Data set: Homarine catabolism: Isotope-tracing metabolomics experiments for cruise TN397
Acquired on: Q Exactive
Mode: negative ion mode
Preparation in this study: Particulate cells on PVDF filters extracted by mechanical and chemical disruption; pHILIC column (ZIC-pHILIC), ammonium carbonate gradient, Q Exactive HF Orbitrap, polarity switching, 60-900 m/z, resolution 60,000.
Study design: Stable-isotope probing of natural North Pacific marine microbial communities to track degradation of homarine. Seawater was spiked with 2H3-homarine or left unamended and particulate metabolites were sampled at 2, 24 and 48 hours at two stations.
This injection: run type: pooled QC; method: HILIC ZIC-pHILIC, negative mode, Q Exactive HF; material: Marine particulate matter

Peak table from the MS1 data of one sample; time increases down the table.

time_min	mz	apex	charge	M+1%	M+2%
3.87	188.0574	1.2e5	-	-	-
3.87	85.0396	1.1e5	-	-	-
3.87	150.0300	1.1e5	-	-	-
3.87	176.0573	9.8e4	-	-	-
3.87	105.9825	8.5e4	-	-	-
3.87	80.0243	8.2e4	-	-	-
3.87	211.0735	7.5e4	-	-	-
3.87	223.0737	7.4e4	-	-	-
3.87	137.0541	7.0e4	-	-	-
3.87	125.0459	6.2e4	-	-	-
3.87	132.0194	6.1e4	-	-	-
3.87	255.0999	6.0e4	-	-	-
3.87	147.0555	5.8e4	-	-	-
3.87	85.0032	5.8e4	-	-	-
3.87	119.0479	5.7e4	-	-	-
3.87	106.0968	5.7e4	-	-	-
3.87	96.0193	5.6e4	-	-	-
3.87	177.0412	5.0e4	-	-	-
3.90	138.0301	1.3e5	-	-	-
3.90	169.0514	7.7e4	-	-	-
3.90	135.0384	4.4e4	-	-	-
3.90	109.9410	4.2e4	-	-	-
3.92	76.9869	5.8e5	-	-	-
3.92	61.0359	1.3e5	-	-	-
3.92	114.0551	5.6e4	-	-	-
3.93	96.9763	2.5e5	-	-	-
3.93	215.0927	8.6e4	-	-	-
3.93	211.0973	8.3e4	-	-	-
3.93	96.0444	5.8e4	-	-	-
3.95	207.0660	1.4e5	-	-	-
3.95	152.0380	9.8e4	-	-	-
3.97	205.1596	1.6e5	-	-	-
3.97	134.0463	1.2e5	-	-	-
3.97	170.9963	8.1e4	-	-	-
3.97	222.9697	5.3e4	-	-	-
3.98	117.0196	1.2e5	-	-	-
3.98	115.0139	6.2e4	-	-	-
4.00	115.0390	3.4e5	-	-	-
4.00	95.0603	1.3e5	-	-	-
4.00	83.0433	8.3e4	-	-	-
4.00	242.1047	5.1e4	-	-	-
4.00	239.1130	4.3e4	-	-	-
4.03	102.0550	2.1e5	-	-	-
4.03	131.0605	4.3e4	-	-	-
4.04	116.9275	1.5e5	-	-	-
4.04	249.0460	4.2e4	-	-	-
4.07	87.0440	3.7e5	-	-	-
4.07	139.0061	4.4e4	-	-	-
4.09	213.0736	8.4e4	-	-	-
4.09	82.0480	4.7e4	-	-	-
4.10	111.0190	3.3e5	-	-	-
4.10	214.0807	8.4e4	-	-	-
4.10	91.0389	7.8e4	-	-	-
4.12	95.9791	3.4e5	-	-	-
4.12	93.0196	5.7e4	-	-	-
4.14	117.0196	8.9e4	-	-	-
4.14	78.9177	7.9e4	-	-	-
4.15	211.0736	8.3e4	-	-	-
4.15	151.0505	6.3e4	-	-	-
4.15	61.0430	6.2e4	-	-	-
4.15	80.0107	5.2e4	-	-	-
4.17	96.9763	2.9e5	-	-	-
4.17	226.9859	4.9e4	-	-	-
4.17	108.0323	4.6e4	-	-	-
4.17	311.1691	4.4e4	-	-	-
4.18	100.0030	8.7e4	-	-	-
4.18	116.9335	5.9e4	-	-	-
4.18	172.0703	5.7e4	-	-	-
4.20	164.0459	9.8e4	-	-	-
4.20	159.0304	6.8e4	-	-	-
4.20	205.0726	5.4e4	-	-	-
4.21	117.0197	1.0e5	-	-	-
4.23	196.0626	7.9e4	-	-	-
4.23	191.0569	7.8e4	-	-	-
4.23	241.0846	4.9e4	-	-	-
4.23	170.0465	4.5e4	-	-	-
4.24	88.0393	5.4e4	-	-	-
4.26	172.9574	1.4e5	-	-	-
4.26	188.0575	6.4e4	-	-	-
4.26	154.9467	5.0e4	-	-	-
4.27	199.1702	5.1e4	-	-	-
4.29	213.0736	6.6e4	-	-	-
4.29	97.0033	5.3e4	-	-	-
4.30	99.0077	4.6e4	-	-	-
4.32	94.0036	9.7e4	-	-	-
4.32	132.0387	5.1e4	-	-	-
4.32	218.1049	4.6e4	-	-	-
4.33	111.0554	5.4e5	-	-	-
4.33	161.0826	2.1e5	-	-	-
4.33	134.0589	1.1e5	-	-	-
4.33	96.0444	9.1e4	-	-	-
4.33	149.0825	8.1e4	-	-	-
4.33	176.0936	6.1e4	-	-	-
4.33	119.0479	5.6e4	-	-	-
4.33	139.0617	4.5e4	-	-	-
4.35	249.0983	7.8e4	-	-	-
4.35	125.0711	6.0e4	-	-	-
4.35	137.0541	5.5e4	-	-	-
4.36	61.1153	2.7e5	-	-	-
4.38	85.0032	5.3e4	-	-	-
4.38	132.0195	4.4e4	-	-	-
4.39	61.0012	5.1e5	-	-	-
4.41	213.0892	1.3e5	-	-	-
4.42	243.1000	4.6e4	-	-	-
4.46	171.1386	6.5e4	-	-	-
4.46	99.0553	5.3e4	-	-	-
4.46	109.9410	4.7e4	-	-	-
4.47	187.0733	1.0e5	-	-	-
4.47	131.0435	6.4e4	-	-	-
4.49	87.0440	3.6e5	-	-	-
4.49	61.0042	1.1e5	-	-	-
4.49	235.9536	8.6e4	-	-	-
4.49	61.0367	7.2e4	-	-	-
4.49	61.0104	6.1e4	-	-	-
4.49	116.0343	5.8e4	-	-	-
4.49	134.0546	5.6e4	-	-	-
4.50	117.0198	1.1e5	-	-	-
4.50	93.0196	8.2e4	-	-	-
4.52	61.0269	9.2e4	-	-	-
4.52	170.9963	5.6e4	-	-	-
4.52	101.0346	5.2e4	-	-	-
4.53	62.0132	1.0e5	-	-	-
4.53	213.0891	9.1e4	-	-	-
4.53	112.0143	7.6e4	-	-	-
4.56	209.9489	3.8e5	-	-	-
4.56	62.9842	3.2e5	-	-	-
4.56	100.9845	8.9e4	-	-	-
4.56	336.3278	8.5e4	-	-	-
4.58	128.0344	7.8e4	-	-	-
4.59	61.9779	1.7e5	-	-	-
4.59	62.1135	7.6e4	-	-	-
4.61	146.9652	3.1e5	-	-	-
4.61	96.0193	5.5e4	-	-	-
4.62	61.9614	2.0e5	-	-	-
4.62	129.0184	1.5e5	-	-	-
4.62	273.0768	1.1e5	-	-	-
4.64	73.0158	1.6e5	-	-	-
4.64	85.0396	9.7e4	-	-	-
4.64	171.1383	4.7e4	-	-	-
4.65	61.0271	7.6e4	-	-	-
4.65	82.9598	5.0e4	-	-	-
4.67	213.0893	1.4e5	-	-	-
4.67	117.0194	8.7e4	-	-	-
4.67	121.0591	5.7e4	-	-	-
4.67	201.0890	5.6e4	-	-	-
4.70	61.0367	7.9e4	-	-	-
4.70	196.0625	5.8e4	-	-	-
4.73	76.9869	4.0e5	-	-	-
4.73	72.0160	1.2e5	-	-	-
4.74	61.0011	4.8e5	-	-	-
4.74	72.9919	1.2e5	-	-	-
4.74	112.0142	7.3e4	-	-	-
4.74	176.0572	5.4e4	-	-	-
4.74	77.9685	5.3e4	-	-	-
4.76	283.2647	5.6e5	1	25	-
4.77	110.0713	6.4e4	-	-	-
4.77	91.0389	5.7e4	-	-	-
4.77	239.1130	4.8e4	-	-	-
4.79	109.9410	6.3e4	-	-	-
4.79	205.0723	5.0e4	-	-	-
4.83	171.1384	6.5e4	-	-	-
4.85	111.0553	4.5e5	-	-	-
4.85	125.0711	6.6e4	-	-	-
4.85	178.0728	6.2e4	-	-	-
4.85	222.9699	6.2e4	-	-	-
4.85	237.0893	6.2e4	-	-	-
4.85	99.0553	5.8e4	-	-	-
4.85	249.0984	4.8e4	-	-	-
4.86	76.0029	1.4e5	-	-	-
4.86	117.0194	1.0e5	-	-	-
4.86	243.1000	8.8e4	-	-	-
4.86	131.0435	8.5e4	-	-	-
4.86	137.0541	6.4e4	-	-	-
4.86	164.0571	5.9e4	-	-	-
4.86	179.0934	5.8e4	-	-	-
4.86	200.0575	5.4e4	-	-	-
4.86	189.0890	5.4e4	-	-	-
4.86	187.0983	5.0e4	-	-	-
4.86	139.9373	4.3e4	-	-	-
4.89	137.0457	1.3e5	-	-	-
4.89	166.0617	8.4e4	-	-	-
4.89	336.3280	7.9e4	-	-	-
4.89	85.0032	6.8e4	-	-	-
4.89	66.0166	6.2e4	-	-	-
4.89	124.0587	4.6e4	-	-	-
4.92	122.0350	5.1e5	-	-	-
4.92	164.0459	7.6e4	-	-	-
4.92	139.0616	7.5e4	-	-	-
4.92	179.0570	7.0e4	-	-	-
4.92	152.0821	6.5e4	-	-	-
4.92	137.0711	5.7e4	-	-	-
4.92	170.0466	5.4e4	-	-	-
4.92	172.0703	5.3e4	-	-	-
4.94	94.0036	9.0e4	-	-	-
4.94	101.0345	8.9e4	-	-	-
4.94	116.0343	8.1e4	-	-	-
4.94	115.0139	6.9e4	-	-	-
4.94	199.0621	4.5e4	-	-	-
4.96	136.0588	4.6e4	-	-	-
4.97	87.0440	4.1e5	-	-	-
4.97	249.1782	6.6e4	-	-	-
4.99	248.7667	1.1e5	-	-	-
4.99	249.1833	5.5e4	-	-	-
4.99	199.1702	4.5e4	-	-	-
5.00	77.9685	4.8e4	-	-	-
5.02	238.1278	5.3e4	-	-	-
5.03	103.0291	5.1e4	-	-	-
5.03	129.0299	4.9e4	-	-	-
5.05	196.0626	8.2e4	-	-	-
5.05	148.0703	7.2e4	-	-	-
5.05	83.0433	7.1e4	-	-	-
5.05	211.0736	5.9e4	-	-	-
5.05	205.0729	5.9e4	-	-	-
5.05	147.0556	5.1e4	-	-	-
5.05	116.9335	4.7e4	-	-	-
5.06	266.0898	9.3e4	-	-	-
5.06	61.0090	5.7e4	-	-	-
5.06	218.1046	5.1e4	-	-	-
5.06	159.0306	4.5e4	-	-	-
5.08	164.0711	3.8e5	-	-	-
5.08	83.0352	7.2e4	-	-	-
5.08	96.0193	6.4e4	-	-	-
5.09	61.0270	1.2e5	-	-	-
5.09	187.0984	6.0e4	-	-	-
5.09	131.0435	6.0e4	-	-	-
5.09	176.0937	5.7e4	-	-	-
5.09	249.0456	4.4e4	-	-	-
5.11	141.0660	5.0e4	-	-	-
5.14	61.0430	6.1e4	-	-	-
5.14	249.0983	4.9e4	-	-	-
5.15	96.0445	6.6e4	-	-	-
5.15	78.9657	6.1e4	-	-	-
5.15	230.1050	4.7e4	-	-	-
5.17	93.0196	5.8e4	-	-	-
5.18	93.0447	1.2e5	-	-	-
5.18	213.0736	7.5e4	-	-	-
5.18	191.0571	7.1e4	-	-	-
5.18	82.9599	6.1e4	-	-	-
5.18	192.0888	4.3e4	-	-	-
5.20	172.1213	6.2e4	-	-	-
5.21	136.0591	7.8e4	-	-	-
5.23	111.0554	5.2e5	-	-	-
5.23	68.0243	8.4e4	-	-	-
5.23	154.0614	6.7e4	-	-	-
5.23	179.0933	5.3e4	-	-	-
5.23	110.0714	4.2e4	-	-	-
5.24	84.0444	1.1e5	-	-	-
5.24	101.0233	9.4e4	-	-	-
5.29	139.9373	5.4e4	-	-	-
5.29	91.0390	5.1e4	-	-	-
5.29	61.0101	5.0e4	-	-	-
5.30	93.0003	5.9e5	-	-	-
5.30	135.0497	1.1e5	-	-	-
5.32	180.0774	7.6e4	-	-	-
5.32	74.9896	7.0e4	-	-	-
5.32	215.1048	5.5e4	-	-	-
5.33	159.0669	5.8e5	-	-	-
5.33	96.0557	5.7e5	-	-	-
5.33	107.0241	4.5e5	-	-	-
5.33	144.0559	3.5e5	-	-	-
5.33	116.0244	3.5e5	-	-	-
5.33	94.0288	2.2e5	-	-	-
5.33	107.0370	2.1e5	-	-	-
5.33	117.0197	1.9e5	-	-	-
5.33	135.0303	1.8e5	-	-	-
5.33	158.0717	1.3e5	-	-	-
5.33	115.0292	1.2e5	-	-	-
5.33	61.0044	1.1e5	-	-	-
5.33	228.0890	1.1e5	-	-	-
5.33	176.0573	8.4e4	-	-	-
5.33	192.0888	6.4e4	-	-	-
5.33	199.0620	5.9e4	-	-	-
5.33	149.0713	4.8e4	-	-	-
5.35	142.0403	1.2e5	-	-	-
5.35	82.0481	4.5e4	-	-	-
5.37	248.7670	7.7e4	-	-	-
5.37	115.0058	6.8e4	-	-	-
5.37	311.1690	5.0e4	-	-	-
5.38	226.9841	4.9e4	-	-	-
5.40	78.9657	5.2e4	-	-	-
5.41	98.9658	4.3e5	-	-	-
5.41	137.9397	3.2e5	-	-	-
5.41	61.0361	1.4e5	-	-	-
5.41	79.9562	1.3e5	-	-	-
5.41	239.1130	4.4e4	-	-	-
5.43	336.3279	6.5e4	-	-	-
5.44	146.0716	5.9e5	-	-	-
5.44	189.0778	5.8e5	-	-	-
5.44	121.0398	5.8e5	-	-	-
5.44	225.0894	5.7e5	-	-	-
5.44	172.0623	5.7e5	-	-	-
5.44	149.0462	5.3e5	-	-	-
5.44	125.0347	5.1e5	-	-	-
5.44	127.0504	5.0e5	-	-	-
5.44	178.0617	5.0e5	-	-	-
5.44	202.0732	5.0e5	-	-	-
5.44	117.0198	4.9e5	-	-	-
5.44	94.0400	4.8e5	-	-	-
5.44	173.0827	4.8e5	-	-	-
5.44	94.0036	4.7e5	-	-	-
5.44	113.0347	4.4e5	-	-	-
5.44	151.0618	4.4e5	-	-	-
5.44	65.9974	4.4e5	-	-	-
5.44	139.0505	4.3e5	-	-	-
5.44	166.0616	4.3e5	-	-	-
5.44	98.0349	4.3e5	-	-	-
5.44	140.0457	4.3e5	-	-	-
5.44	161.0462	4.3e5	-	-	-
5.44	184.0623	4.1e5	-	-	-
5.44	119.0479	4.0e5	-	-	-
5.44	200.0939	4.0e5	-	-	-
5.44	154.0615	3.8e5	-	-	-
5.44	137.0460	3.7e5	-	-	-
5.44	152.0459	3.7e5	-	-	-
5.44	165.0776	3.6e5	-	-	-
5.44	162.0779	3.6e5	-	-	-
5.44	119.0241	3.5e5	-	-	-
5.44	110.0713	3.5e5	-	-	-
5.44	160.0510	3.5e5	-	-	-
5.44	80.0243	3.5e5	-	-	-
5.44	104.0244	3.5e5	-	-	-
5.44	158.0465	3.4e5	-	-	-
5.44	216.0890	3.4e5	-	-	-
5.44	115.0503	3.3e5	-	-	-
5.44	173.0463	3.2e5	-	-	-
5.44	174.0780	3.1e5	-	-	-
5.44	84.0080	3.1e5	-	-	-
5.44	99.0554	3.1e5	-	-	-
5.44	198.0783	3.0e5	-	-	-
5.44	126.0300	3.0e5	-	-	-
5.44	190.0730	2.9e5	-	-	-
5.44	137.0348	2.9e5	-	-	-
5.44	149.0825	2.9e5	-	-	-
5.44	204.0888	2.8e5	-	-	-
5.44	150.0302	2.8e5	-	-	-
5.44	148.0621	2.7e5	-	-	-
5.44	191.0933	2.6e5	-	-	-
5.44	187.0621	2.6e5	-	-	-
5.44	164.0822	2.6e5	-	-	-
5.44	164.0457	2.6e5	-	-	-
5.44	139.0617	2.5e5	-	-	-
5.44	178.0729	2.5e5	-	-	-
5.44	88.0030	2.5e5	-	-	-
5.44	167.0570	2.5e5	-	-	-
5.44	96.0081	2.5e5	-	-	-
5.44	102.0550	2.5e5	-	-	-
5.44	146.0465	2.4e5	-	-	-
5.44	85.0396	2.4e5	-	-	-
5.44	138.0301	2.3e5	-	-	-
5.44	110.0237	2.3e5	-	-	-
5.44	201.0779	2.3e5	-	-	-
5.44	243.1002	2.0e5	-	-	-
5.44	185.0828	2.0e5	-	-	-
5.44	101.0346	2.0e5	-	-	-
5.44	188.0574	2.0e5	-	-	-
5.44	176.0824	1.9e5	-	-	-
5.44	123.0190	1.9e5	-	-	-
5.44	119.0354	1.8e5	-	-	-
5.44	188.0936	1.8e5	-	-	-
5.44	116.0343	1.8e5	-	-	-
5.44	174.0667	1.8e5	-	-	-
5.44	239.1058	1.7e5	-	-	-
5.44	125.0711	1.7e5	-	-	-
5.44	151.0505	1.7e5	-	-	-
5.44	203.0935	1.7e5	-	-	-
5.44	147.0304	1.5e5	-	-	-
5.44	100.0030	1.5e5	-	-	-
5.44	164.0573	1.5e5	-	-	-
5.44	205.0728	1.5e5	-	-	-
5.44	87.0189	1.5e5	-	-	-
5.44	230.1049	1.5e5	-	-	-
5.44	137.0712	1.5e5	-	-	-
5.44	176.0937	1.4e5	-	-	-
5.44	108.0324	1.3e5	-	-	-
5.44	242.1048	1.3e5	-	-	-
5.44	187.0734	1.3e5	-	-	-
5.44	179.0934	1.3e5	-	-	-
5.44	85.0032	1.2e5	-	-	-
5.44	211.0736	1.2e5	-	-	-
5.44	61.0269	1.2e5	-	-	-
5.44	169.0514	1.2e5	-	-	-
5.44	170.0466	1.1e5	-	-	-
5.44	215.0937	1.1e5	-	-	-
5.44	114.0551	1.1e5	-	-	-
5.44	176.0573	1.1e5	-	-	-
5.44	201.0892	1.1e5	-	-	-
5.44	231.1002	1.0e5	-	-	-
5.44	152.0823	1.0e5	-	-	-
5.44	241.0845	9.7e4	-	-	-
5.44	128.0344	9.5e4	-	-	-
5.44	229.0845	9.3e4	-	-	-
5.44	187.0983	7.9e4	-	-	-
5.44	158.0353	7.4e4	-	-	-
5.46	199.0736	1.1e5	-	-	-
5.46	199.1701	6.6e4	-	-	-
5.46	77.9685	5.9e4	-	-	-
5.49	100.0393	1.4e5	-	-	-
5.49	155.0356	1.3e5	-	-	-
5.52	103.0292	5.8e4	-	-	-
5.55	84.0080	2.0e5	-	-	-
